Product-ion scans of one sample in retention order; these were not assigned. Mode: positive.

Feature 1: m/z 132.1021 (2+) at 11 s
86.0971	999
69.0707	74
132.1024	67

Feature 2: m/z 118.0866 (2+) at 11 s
72.0816	999
55.0552	176
101.0602	165
118.0869	137
100.0764	66
56.0505	63
73.0685	25
83.1330	22

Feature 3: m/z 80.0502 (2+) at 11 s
80.0502	999
53.0395	13

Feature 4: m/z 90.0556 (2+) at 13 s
72.0816	999
70.0660	63
90.0557	50

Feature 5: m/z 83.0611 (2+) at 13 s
83.0611	999
77.9353	37
96.2178	34
58.9321	31
76.1800	31
79.2062	29
75.9286	27
94.5128	27
79.0602	26
59.7653	24

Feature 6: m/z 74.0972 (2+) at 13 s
74.0972	999
56.0504	145
57.0344	59
79.3132	13
86.6862	12
79.3315	11
86.7068	11
75.9895	11
77.9346	11
82.8793	8

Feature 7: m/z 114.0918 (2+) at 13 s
114.0918	999
79.0551	66
96.0817	60
69.0707	49
79.3680	12
79.3484	11
83.0249	11
82.9329	11
86.3578	10
82.9558	10

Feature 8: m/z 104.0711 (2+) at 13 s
87.0448	999
58.0661	679
86.0608	467
69.0345	294
104.0712	195
76.7592	81
107.8670	81
83.7980	79
80.1340	76
87.6536	75

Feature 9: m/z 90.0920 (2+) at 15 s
72.0816	999
90.0920	686
70.0659	46
87.2953	26
76.6485	26
87.2896	23
79.8198	23
87.5393	22
58.9320	22
83.3984	21

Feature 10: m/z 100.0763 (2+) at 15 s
100.0763	999
83.0864	149
56.0504	116
55.0551	115
82.0659	40
80.2104	19
107.8668	18
72.0815	16
80.2051	16
83.8150	15

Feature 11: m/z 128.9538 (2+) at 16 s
128.9537	999
62.9824	172
77.0970	34
80.4877	34
80.4783	33
80.5131	31
73.9202	29
88.0000	28
64.4121	28
87.9706	26

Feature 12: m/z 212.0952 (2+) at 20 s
212.0952	999
72.0816	48
58.0660	48
123.0116	39
90.0918	29
88.0763	11
86.3646	10
80.2440	9
83.8732	9
96.2264	9

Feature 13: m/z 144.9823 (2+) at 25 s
121.9665	999
62.9299	517
144.9819	146
86.0975	34
70.6903	33
103.9559	33
83.8286	30
83.8097	28
76.8058	28
80.2237	27

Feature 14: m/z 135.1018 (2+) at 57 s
73.0658	999
86.8683	252
86.9669	233
91.0316	231
79.6023	231
79.4809	227
91.0252	224
73.0608	222
76.1532	217
76.2723	210

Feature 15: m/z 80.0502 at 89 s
80.0502	999
53.0395	14

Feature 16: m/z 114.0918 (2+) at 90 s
114.0917	999
79.0551	63
69.0706	57
96.0813	52
79.1973	13
107.8696	12
79.1150	12
72.8382	11
79.1821	11
90.5728	10

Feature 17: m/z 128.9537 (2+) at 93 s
128.9537	999
62.9827	191
82.8543	27
79.2330	26
86.5995	22
86.6265	21
86.6646	21
79.2564	20
77.9405	19
86.3619	19

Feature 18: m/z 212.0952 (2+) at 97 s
212.0952	999
58.0660	44
72.0817	38
90.0920	24
123.0112	24
88.0761	9
168.0691	7
79.1536	7
79.1247	7
86.3647	6

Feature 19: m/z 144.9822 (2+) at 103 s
121.9664	999
62.9299	443
144.9823	157
78.8484	45
78.8626	37
103.9561	29
78.8201	29
86.1826	29
107.8780	28
78.8724	28

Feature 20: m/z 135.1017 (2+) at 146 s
73.0657	999
75.6176	441
86.2560	400
78.9410	364
72.4997	348
107.8777	347
86.2194	341
86.2858	331
79.0017	329
78.8952	323

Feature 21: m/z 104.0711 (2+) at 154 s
58.0661	999
104.0712	925
86.0611	891
107.8783	827
86.0831	814
86.2404	800
82.4067	794
94.6505	721
94.6853	709
64.1842	683

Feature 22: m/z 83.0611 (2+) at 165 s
83.0610	999
78.7644	222
78.7403	219
75.4816	187
75.4253	157
99.1407	152
78.7955	151
69.3940	149
104.1606	146
72.3365	139

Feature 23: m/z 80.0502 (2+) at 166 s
80.0502	999
53.0395	17

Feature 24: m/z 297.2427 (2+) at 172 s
279.2318	999
297.2427	340
81.0705	241
261.2212	217
95.0862	203
99.0809	170
67.0551	162
109.1016	131
71.0863	121
69.0706	114

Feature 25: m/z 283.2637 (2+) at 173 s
247.2419	999
265.2523	997
57.0708	984
55.0550	752
71.0862	707
69.0708	703
83.0861	689
135.1170	589
81.0705	548
85.1018	525

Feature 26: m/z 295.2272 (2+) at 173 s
277.2158	999
295.2270	637
67.0550	242
81.0705	221
179.1427	196
151.1116	170
79.0549	168
95.0858	160
55.0550	153
277.1803	136

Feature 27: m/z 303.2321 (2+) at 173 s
303.2316	999
189.1637	243
121.1014	232
81.0705	231
105.0703	230
119.0857	193
229.1951	191
285.2210	179
93.0705	173
95.0860	167

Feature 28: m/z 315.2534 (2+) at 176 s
279.2320	999
297.2424	350
81.0706	321
67.0551	272
95.0862	270
261.2218	177
55.0551	123
79.0549	123
93.0705	122
109.1019	117

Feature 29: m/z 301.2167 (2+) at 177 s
301.2162	999
187.1482	223
105.0704	178
91.0548	175
62.0609	139
159.1169	127
131.0857	117
81.0706	117
93.0706	105
95.0861	102

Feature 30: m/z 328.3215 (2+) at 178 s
328.3208	999
62.0609	706
311.2955	96
57.0707	94
198.1120	82
310.3113	53
71.0865	43
67.0552	39
81.0708	39
88.0763	20

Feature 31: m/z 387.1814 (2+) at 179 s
105.0704	999
387.1793	77
79.0550	73
121.0650	60
103.0548	40
95.0498	28
69.0343	24
93.0706	24
91.0548	23

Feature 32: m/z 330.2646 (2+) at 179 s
295.2269	999
277.2156	802
67.0551	354
81.0705	294
312.2896	285
173.1173	270
55.0551	240
79.0549	209
195.1377	172
93.0705	166

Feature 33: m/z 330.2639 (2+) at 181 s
295.2274	999
277.2159	925
81.0707	438
67.0552	377
312.2904	320
79.0548	310
55.0553	248
189.1122	218
173.1177	186
91.0552	183

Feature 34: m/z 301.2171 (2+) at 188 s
301.2164	999
214.0946	384
88.0763	254
91.0549	209
187.1483	189
105.0704	146
159.1171	133
81.0706	118
213.0903	112
95.0862	112

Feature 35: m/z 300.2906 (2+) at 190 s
213.0910	999
62.0609	831
88.0763	678
91.0549	280
119.0495	192
282.2780	110
283.2638	100
57.0708	83
152.0624	42
71.0864	35

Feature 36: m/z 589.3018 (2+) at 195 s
589.3019	999
464.2183	394
465.2260	175
299.1393	138
421.2361	85
348.2083	73
346.1913	66
316.1442	66
180.1019	54
406.2131	54

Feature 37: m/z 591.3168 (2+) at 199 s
591.3177	999
343.1653	804
301.1547	262
136.0759	203
211.1232	182
180.1020	144
466.2329	125
303.1700	75
210.1151	69
225.1386	69

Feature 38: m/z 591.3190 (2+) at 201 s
591.3178	999
343.1653	963
136.0758	226
211.1230	180
466.2336	106
301.1547	87
210.1151	80
224.1308	77
225.1387	76
180.1021	62

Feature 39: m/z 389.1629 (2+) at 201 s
201.0467	999
389.1636	461
166.0778	407
165.0700	384
372.2305	30
371.2593	21
353.2481	21

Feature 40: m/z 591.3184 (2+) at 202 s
343.1654	999
591.3181	993
136.0758	256
211.1231	213
466.2335	92
224.1309	92
225.1385	91
210.1151	91
239.1543	64
196.0992	55

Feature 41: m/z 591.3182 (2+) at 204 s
343.1654	999
591.3180	751
136.0758	212
211.1231	179
466.2338	92
210.1152	73
224.1309	72
225.1387	67
239.1540	61
467.2422	49

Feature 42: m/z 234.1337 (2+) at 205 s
104.0711	999
234.1339	299
202.1074	165
216.1232	158
184.0969	80
130.0500	70
88.0400	48
198.1129	47
103.0757	37
116.0346	34

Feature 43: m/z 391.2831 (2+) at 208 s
373.2735	999
355.2629	694
309.2575	572
391.2847	566
145.1014	243
337.2531	181
105.0701	159
91.0547	120
81.0704	107
93.0704	107

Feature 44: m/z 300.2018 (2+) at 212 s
283.1753	999
89.0604	498
133.0861	384
177.1122	158
282.2791	45
195.1237	32
300.2024	26
239.1488	25

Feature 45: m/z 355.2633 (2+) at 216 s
355.2633	999
105.0704	79
91.0548	62
119.0859	50
81.0706	47
79.0550	44
145.1013	40
67.0551	39
93.0705	38
213.1637	37

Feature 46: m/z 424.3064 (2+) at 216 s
353.2475	999
389.2686	722
424.3063	542
371.2581	462
335.2368	385
407.2796	187
271.1694	172
245.1535	96
317.2266	95
143.0855	89

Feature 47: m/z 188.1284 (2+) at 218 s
142.1228	999
86.0971	352
188.1284	142
132.1020	142
86.0607	86
72.0814	84
146.1374	73
115.0952	54
129.1107	43
100.0766	41

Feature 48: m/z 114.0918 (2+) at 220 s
114.0917	999
79.0549	74
69.0707	59
96.0813	51
70.0659	19
97.0655	14
72.0817	7
68.0501	6
55.0551	6
81.8788	5

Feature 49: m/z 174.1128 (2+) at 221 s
86.0971	999
90.0556	994
128.1071	688
115.0951	472
156.1022	419
72.0816	400
132.1216	386
132.1023	372
85.0654	355
57.0707	340

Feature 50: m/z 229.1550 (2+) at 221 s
116.0710	999
86.0971	567
229.1550	410
70.0659	345
211.1323	118
133.1016	83
193.1224	78
151.1120	78
69.0708	69
84.0815	31

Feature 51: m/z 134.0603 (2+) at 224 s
134.0603	999
106.0656	172
79.0550	72
105.0339	67

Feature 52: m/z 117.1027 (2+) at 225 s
74.0972	999
100.0762	712
117.1026	513
72.0452	493
77.9431	34
74.9126	31
85.3122	29
78.0561	28
107.8819	28
93.8195	27

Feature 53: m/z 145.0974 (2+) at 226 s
88.0763	999
70.0659	103
145.0971	103
114.0556	32
86.3655	28
58.0297	27
78.9325	26
94.6831	22
86.2549	21
121.9666	20

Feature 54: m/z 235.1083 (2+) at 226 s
86.0971	999
235.1080	315
217.0974	94
58.0660	60
191.0815	51
118.0655	41
147.0918	40
145.0759	22

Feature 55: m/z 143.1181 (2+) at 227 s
143.1180	999
61.0405	423
83.0862	208
55.0552	134
153.4230	36
78.8440	23
82.4015	21
78.9359	20
86.0351	19
82.2632	18

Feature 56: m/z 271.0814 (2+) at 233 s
253.0708	999
165.0547	793
127.0392	678
225.0763	651
235.0603	641
271.0815	556
183.0651	462
193.0495	442
243.0861	300
207.0650	290

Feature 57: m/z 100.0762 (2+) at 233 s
100.0763	999
56.0504	120
72.0816	43
82.0659	34
70.0660	23
55.0552	18
83.0864	9

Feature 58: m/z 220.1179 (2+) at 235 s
111.0445	999
128.0425	218
103.0395	205
83.0498	164
127.0389	85
57.0345	66
174.0939	63
55.0551	62
161.0791	58
185.0812	53

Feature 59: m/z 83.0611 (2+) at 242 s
83.0611	999
55.0551	36
72.1774	28
78.7868	23
75.4668	22
72.3525	22
78.7720	22
78.6082	21
78.6132	20
69.4266	20

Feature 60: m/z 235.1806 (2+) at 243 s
86.0971	999
235.1807	485
58.0660	60
217.0975	55
191.0817	33
118.0655	23
147.0920	22

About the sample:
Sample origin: Homo sapiens
Acquired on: Thermo Q Exactive HF hybrid Orbitrap
Sample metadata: clinical group: peanut allergic; material: feces; allergic infant: Allergic 8 yrs; chromatography: HILIC; SeQuant ZIC-pHILIC (150 x 2.1 mm,5um)
Title: Stool global metabolite levels in peanut allergy (Part 2)
